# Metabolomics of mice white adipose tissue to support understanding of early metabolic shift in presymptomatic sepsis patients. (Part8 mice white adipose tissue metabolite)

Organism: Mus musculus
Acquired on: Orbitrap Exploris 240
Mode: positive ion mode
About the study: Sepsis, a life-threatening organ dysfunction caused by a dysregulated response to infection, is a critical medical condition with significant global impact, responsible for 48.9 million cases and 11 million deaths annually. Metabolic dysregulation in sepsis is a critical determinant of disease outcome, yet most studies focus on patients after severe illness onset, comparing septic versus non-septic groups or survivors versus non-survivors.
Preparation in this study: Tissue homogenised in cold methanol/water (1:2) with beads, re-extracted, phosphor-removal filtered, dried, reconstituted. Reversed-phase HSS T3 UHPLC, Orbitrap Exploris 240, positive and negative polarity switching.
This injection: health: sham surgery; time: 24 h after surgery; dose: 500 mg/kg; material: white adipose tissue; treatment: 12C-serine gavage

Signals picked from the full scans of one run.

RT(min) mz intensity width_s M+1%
4.04 140.152 3.2e5 6 -
4.04 94.147 1.8e5 5 -
4.08 252.144 9.5e4 28 -
4.09 168.065 5.5e4 9 -
4.10 88.076 2.3e5 9 -
4.12 176.972 2.3e5 249 -
4.12 163.940 9.2e4 124 -
4.12 252.897 8.3e4 125 -
4.12 322.879 7.2e4 156 -
4.12 72.937 6.3e4 19 -
4.12 464.722 5.7e4 87 -
4.15 162.956 2.3e5 124 -
4.15 96.982 5.9e4 10 -
4.16 86.096 2.2e5 6 -
4.17 132.102 2.5e5 6 6
4.17 484.828 1.3e5 12 -
4.17 79.956 9.8e4 11 -
4.19 462.825 1.2e5 11 16
4.19 467.801 7.8e4 12 17
4.19 470.812 7.8e4 10 -
4.20 313.310 2.0e5 316 -
4.21 400.800 5.6e4 14 -
4.22 381.800 6.0e4 87 -
4.24 103.050 9.2e4 16 -
4.25 254.139 1.2e5 6 15
4.26 335.006 2.6e5 3 -
4.26 88.076 2.5e5 7 -
4.26 138.043 2.0e5 4 -
4.26 148.977 1.9e5 83 -
4.26 118.966 1.7e5 58 -
4.26 175.002 1.2e5 3 -
4.26 337.004 1.2e5 3 -
4.26 217.992 1.1e5 5 -
4.26 216.978 1.0e5 4 -
4.26 273.084 8.5e4 3 -
4.27 215.994 2.7e5 5 -
4.28 69.045 3.7e5 5 -
4.29 225.126 9.8e4 7 -
4.30 81.053 1.3e5 27 -
4.30 363.790 8.3e4 59 -
4.32 181.026 2.6e5 3 -
4.34 83.060 9.1e4 26 -
4.36 189.073 4.7e5 12 6
4.36 139.050 2.9e5 3 -
4.36 121.040 1.6e5 3 -
4.36 184.118 5.4e4 9 -
4.36 93.055 5.3e4 14 -
4.37 152.107 5.0e5 6 11
4.37 146.118 4.1e5 11 9
4.37 262.129 3.6e5 3 -
4.37 112.051 1.7e5 4 -
4.37 75.044 1.0e5 12 -
4.37 119.070 6.7e4 11 -
4.40 182.081 2.4e5 3 -
4.40 165.055 1.1e5 4 -
4.40 136.076 5.9e4 4 -
4.43 88.076 2.7e5 12 6
4.43 114.066 6.7e4 134 -
4.43 574.095 5.4e4 4 -
4.45 239.248 9.7e4 2 -
4.46 485.811 7.7e4 59 -
4.48 74.060 5.5e5 5 -
4.49 191.972 3.1e5 150 -
4.51 307.083 4.5e5 3 -
4.51 613.159 1.6e5 3 -
4.51 173.961 9.2e4 150 -
4.51 287.149 6.4e4 75 -
4.51 295.891 6.4e4 83 -
4.52 203.178 3.8e5 3 -
4.52 102.091 3.3e5 3 -
4.52 246.187 1.5e5 3 -
4.52 200.176 8.6e4 3 -
4.52 85.065 7.4e4 3 -
4.52 141.000 6.4e4 153 -
4.53 261.144 3.1e5 3 -
4.54 117.055 2.3e5 4 -
4.55 153.041 4.7e5 3 -
4.55 84.044 1.7e5 139 -
4.56 114.066 6.4e4 6 -
4.59 88.076 2.6e5 7 -
4.60 245.077 4.1e5 2 -
4.60 114.091 3.3e5 175 -
4.60 154.123 2.1e5 3 -
4.60 96.081 9.9e4 3 -
4.60 172.147 9.7e4 3 -
4.60 172.170 8.8e4 6 -
4.61 118.123 1.6e5 3 -
4.61 159.013 1.2e5 109 -
4.64 86.060 2.5e5 4 -
4.64 208.154 1.0e5 4 -
4.64 102.128 1.0e5 41 -
4.64 431.819 9.0e4 48 -
4.66 196.181 5.0e5 4 12
4.66 114.066 6.8e4 7 -
4.67 210.112 2.0e5 8 13
4.67 96.044 1.5e5 42 -
4.68 136.062 1.1e5 28 -
4.71 124.053 1.6e5 3 -
4.72 202.004 2.0e5 3 -
4.72 200.074 1.2e5 4 -
4.72 204.002 9.6e4 3 -
4.72 175.090 5.6e4 88 -
4.72 94.065 5.4e4 8 -
4.73 250.144 1.8e5 8 17
4.73 252.123 1.7e5 12 16
4.73 114.066 7.5e4 51 -
4.73 194.127 5.6e4 6 -
4.75 135.044 6.1e4 7 -
4.76 123.092 8.8e4 26 -
4.77 230.175 8.8e4 2 -
4.78 121.040 5.8e4 13 -
4.81 89.071 8.5e4 147 -
4.82 236.128 3.4e5 12 15
4.82 218.175 7.0e4 3 -
4.83 156.138 4.4e5 4 -
4.86 150.969 4.5e5 33 -
4.88 212.206 1.1e5 4 -
4.88 177.076 8.8e4 14 -
4.89 172.133 5.2e5 3 -
4.89 217.068 8.3e4 20 -
4.91 175.036 5.4e4 244 -
4.92 74.060 2.5e5 48 -
4.92 167.118 5.2e4 4 -
4.93 238.144 3.2e5 15 -
4.93 153.066 7.4e4 3 -
4.94 89.964 3.2e5 47 -
4.94 135.102 1.1e5 4 -
4.94 81.070 1.0e5 4 -
4.94 117.091 7.1e4 4 -
4.97 178.123 1.3e5 10 -
4.98 114.055 6.4e4 156 -
4.99 88.076 3.0e5 25 -
4.99 385.129 1.9e5 2 -
5.00 246.206 2.7e5 3 -
5.00 132.102 1.3e5 5 -
5.00 111.055 6.0e4 5 -
5.02 150.969 5.5e5 17 -
5.04 119.959 1.9e5 117 -
5.04 282.170 8.2e4 7 19
5.04 254.139 5.6e4 21 -
5.05 262.165 5.6e5 3 -
5.05 138.043 3.8e5 3 -
5.05 313.125 2.7e5 3 -
5.05 348.036 2.0e5 3 -
5.05 369.013 1.7e5 3 -
5.05 350.035 9.4e4 3 -
5.05 159.028 8.6e4 3 -
5.05 199.128 7.0e4 3 -
5.06 431.141 1.1e5 3 -
5.06 165.031 1.1e5 3 -
5.06 73.028 7.3e4 3 -
5.06 182.058 6.9e4 3 -
5.06 181.107 5.3e4 12 -
5.10 245.100 4.4e5 23 -
5.11 199.180 3.5e5 8 14
5.11 306.081 1.8e5 2 -
5.12 246.206 1.3e5 3 -
5.12 130.159 6.6e4 12 -
5.15 173.078 3.8e5 3 -
5.15 168.123 2.7e5 3 -
5.15 133.086 2.7e5 3 -
5.15 187.144 1.5e5 3 -
5.18 83.049 8.8e4 34 -
5.19 243.183 6.4e5 3 -
5.19 236.128 2.9e5 9 14
5.19 485.358 2.4e5 3 -
5.19 115.075 1.6e5 30 -
5.21 99.044 6.1e5 4 -
5.21 71.049 9.2e4 4 -
5.22 244.191 6.3e5 3 -
5.22 72.044 6.1e4 86 -
5.23 163.123 5.5e4 3 -
5.24 216.196 6.7e4 3 -
5.25 160.076 1.7e5 3 -
5.25 152.057 1.6e5 6 -
5.27 264.159 6.7e4 4 -
5.28 165.031 2.9e5 9 7
5.29 131.070 1.2e5 24 -
5.29 240.144 1.1e5 22 -
5.29 149.081 9.9e4 35 -
5.29 484.828 7.3e4 26 -
5.29 281.912 5.4e4 52 -
5.33 150.969 5.9e5 10 -
5.33 302.196 4.2e5 3 -
5.33 122.096 1.0e5 8 -
5.34 153.041 4.0e5 3 -
5.34 285.083 2.3e5 3 -
5.34 307.065 1.3e5 3 -
5.38 220.146 4.5e5 3 -
5.38 250.144 3.0e5 7 15
5.38 222.143 1.3e5 2 -
5.38 276.180 8.2e4 3 -
5.39 101.060 1.7e5 8 -
5.39 276.108 1.6e5 10 18
5.39 136.062 1.6e5 9 -
5.40 314.850 6.9e4 57 -
5.41 278.889 5.3e4 25 -
5.44 164.984 6.8e4 24 -
5.46 252.109 3.9e5 5 14
5.46 144.138 1.8e5 2 -
5.46 100.112 1.2e5 27 -
5.46 239.175 8.1e4 6 -
5.47 150.969 6.1e5 18 3
5.47 138.128 2.3e5 4 8
5.49 239.149 2.6e5 3 -
5.49 256.175 1.7e5 3 -
5.49 138.091 1.2e5 5 -
5.50 149.961 1.3e5 123 -
5.50 569.097 7.3e4 4 -
5.50 406.012 5.9e4 5 -
5.51 612.263 4.8e5 3 -
5.51 600.771 4.7e5 3 -
5.51 138.093 4.3e5 3 -
5.51 175.134 4.0e5 3 -
5.51 801.361 3.5e5 3 -
5.51 973.484 3.5e5 3 -
5.51 698.828 3.4e5 3 -
5.51 628.233 3.3e5 3 77
5.51 793.375 3.1e5 3 -
5.51 446.183 2.8e5 3 -
5.51 109.092 2.6e5 3 -
5.51 136.081 2.2e5 3 -
5.51 129.128 2.1e5 3 -
5.51 680.353 2.1e5 3 -
5.51 113.087 2.0e5 3 -
5.51 400.178 1.9e5 3 -
5.51 258.089 1.8e5 3 -
5.51 447.189 1.6e5 3 -
5.51 108.086 1.5e5 3 -
5.51 674.238 1.5e5 3 -
5.51 155.097 1.5e5 3 -
5.51 156.126 1.4e5 3 -
5.51 437.161 1.3e5 3 -
5.51 315.064 1.3e5 3 -
5.51 629.734 1.2e5 3 -
5.51 664.172 1.2e5 3 -
5.51 272.066 1.2e5 3 -
5.51 212.092 1.1e5 3 -
5.51 112.081 9.4e4 3 -
5.51 385.213 9.3e4 3 -
5.51 218.100 8.7e4 3 -
5.51 98.099 8.6e4 3 -
5.51 273.064 7.8e4 3 -
5.51 183.058 7.8e4 3 -
5.51 278.057 7.2e4 3 -
5.51 696.222 6.4e4 3 -
5.51 432.203 5.8e4 3 -
5.51 547.115 5.7e4 3 -
5.51 233.175 5.5e4 159 -
5.53 595.288 3.2e5 3 -
5.53 195.112 2.7e5 3 -
5.53 172.124 2.6e5 3 -
5.53 745.428 2.4e5 3 -
5.53 291.064 1.9e5 3 -
5.53 423.167 1.6e5 3 -
5.53 572.298 1.5e5 3 -
5.53 110.098 1.3e5 3 -
5.53 273.055 1.2e5 3 -
5.53 305.080 1.0e5 3 -
5.53 551.147 5.5e4 3 -
5.53 149.972 5.3e4 60 -
5.54 340.220 5.3e4 3 -
5.55 265.080 1.5e5 3 -
5.55 441.973 6.2e4 5 -
5.56 120.081 4.4e5 3 -
5.56 209.102 3.6e5 3 -
5.56 100.076 2.7e5 19 -
5.56 231.084 1.0e5 3 -
5.56 163.096 9.8e4 4 -
5.56 127.050 5.6e4 4 -
5.57 208.133 2.9e5 5 -
5.57 184.169 9.8e4 4 -
5.57 128.128 7.4e4 3 -
5.57 191.091 6.9e4 3 -
5.58 247.115 6.9e4 5 -
5.59 384.772 3.7e5 3 53
5.59 136.112 1.9e5 7 14
5.59 256.850 8.9e4 3 -
5.61 300.217 3.7e5 3 -
5.61 221.170 2.5e5 3 -
5.62 359.104 2.5e5 3 -
5.62 222.149 2.1e5 4 16
5.62 264.873 2.0e5 66 -
5.62 241.155 7.4e4 6 -
5.63 264.159 1.6e5 3 -
5.63 234.178 6.2e4 3 -
5.63 128.143 6.1e4 6 -
5.64 263.889 1.4e5 66 -
5.66 180.102 8.5e4 8 -
5.67 217.105 4.5e5 3 -
5.67 177.112 4.1e5 3 8
5.67 107.070 2.5e5 4 -
5.67 127.075 1.1e5 5 -
5.67 212.149 1.0e5 4 -
5.69 241.215 3.7e5 3 -
5.71 318.191 1.1e5 3 -
5.75 256.850 5.6e5 4 49
5.75 179.091 1.4e5 4 -
5.75 73.028 9.4e4 4 -
5.75 250.144 8.3e4 9 -
5.76 300.202 3.7e5 3 -
5.76 283.175 2.0e5 3 -
5.76 264.188 1.2e5 2 -
5.76 484.828 5.6e4 29 -
5.77 104.963 1.9e5 142 -
5.77 346.222 1.1e5 3 -
5.77 664.786 8.9e4 4 105
5.77 137.970 5.8e4 48 -
5.78 183.014 5.5e4 4 -
5.79 242.100 6.0e5 3 -
5.79 202.107 2.0e5 4 -
5.79 90.055 1.5e5 4 -
5.79 184.097 8.5e4 4 -
5.79 265.196 7.4e4 3 -
5.81 269.159 4.9e5 6 13
5.81 115.075 1.2e5 5 -
5.81 240.079 1.0e5 3 -
5.81 286.186 5.8e4 5 -
5.82 206.139 3.2e5 4 -
5.83 234.178 2.4e5 3 26
5.83 193.138 2.1e5 3 -
5.83 467.348 1.6e5 3 -
5.83 485.811 5.4e4 35 -
5.84 196.170 2.1e5 10 13
5.84 165.112 9.6e4 6 -
5.86 285.217 5.8e4 4 -
5.88 115.039 2.8e5 3 -
5.89 252.109 1.7e5 5 -
5.89 362.759 7.3e4 3 -
5.90 117.091 1.5e5 5 -
5.90 157.083 1.3e5 4 -
5.91 269.159 4.0e5 3 -
5.91 292.201 1.3e5 3 -
5.91 207.123 6.2e4 3 -
5.92 270.155 2.1e5 3 -
5.92 300.199 1.4e5 3 -
5.92 235.118 6.9e4 3 -
5.92 255.207 6.5e4 5 -
5.93 159.102 3.8e5 4 -
5.93 85.065 2.8e5 3 -
5.93 258.170 2.7e5 3 -
5.93 293.191 2.0e5 3 -
5.93 585.375 8.6e4 2 -
5.93 71.049 7.4e4 6 -
5.94 95.060 2.7e5 4 -
5.94 264.188 2.4e5 3 32
5.94 527.366 9.8e4 4 -
5.94 142.086 6.5e4 12 -
5.94 340.142 5.3e4 3 -
5.97 344.228 3.4e5 3 -
5.97 250.093 3.0e5 3 -
5.97 201.110 1.0e5 3 -
5.97 327.201 5.9e4 3 -
5.98 165.112 2.7e5 3 -
5.98 183.149 1.7e5 3 -
5.98 103.075 1.2e5 4 -
5.98 199.108 6.6e4 4 -
6.00 261.131 3.4e5 3 -
6.00 177.112 2.9e5 3 -
6.00 167.091 2.0e5 66 -
6.00 281.912 6.4e4 65 -
6.01 375.767 1.7e5 5 -
6.01 362.759 1.5e5 3 -
6.01 186.112 7.4e4 5 -
6.03 351.243 3.4e5 4 77
6.03 526.361 2.6e5 3 64
6.03 178.134 1.1e5 3 -
6.03 263.684 6.4e4 7 -
6.03 181.987 5.4e4 113 -
6.03 195.113 5.3e4 3 -
6.04 208.133 1.3e5 8 -
6.04 157.086 1.1e5 2 -
6.04 269.197 5.5e4 4 -
6.05 313.186 4.0e5 4 15
6.05 330.212 1.6e5 5 -
6.06 292.201 2.1e5 3 31
6.07 135.102 4.7e5 8 6
6.07 157.083 3.1e5 6 -
6.07 347.145 1.4e5 3 -
6.07 152.128 1.1e5 6 -
6.07 171.115 8.8e4 3 -
6.08 434.780 9.0e4 3 -
6.08 168.138 6.6e4 10 -
6.10 328.160 1.5e5 3 -
6.11 223.117 2.9e5 42 16
6.11 203.091 1.2e5 3 -
6.11 240.144 5.4e4 4 -
6.12 222.149 3.7e5 3 -
6.12 113.096 3.7e5 5 8
6.12 117.091 3.3e5 7 -
6.12 158.118 2.9e5 5 11
6.12 388.254 2.7e5 3 -
6.12 95.085 1.8e5 6 -
6.12 177.112 1.6e5 4 -
6.12 219.123 7.9e4 5 -
6.12 286.186 5.4e4 3 -
6.13 225.121 6.3e5 5 10
6.13 203.139 1.7e5 5 -
6.13 241.095 8.6e4 4 -
6.14 297.154 4.8e5 3 -
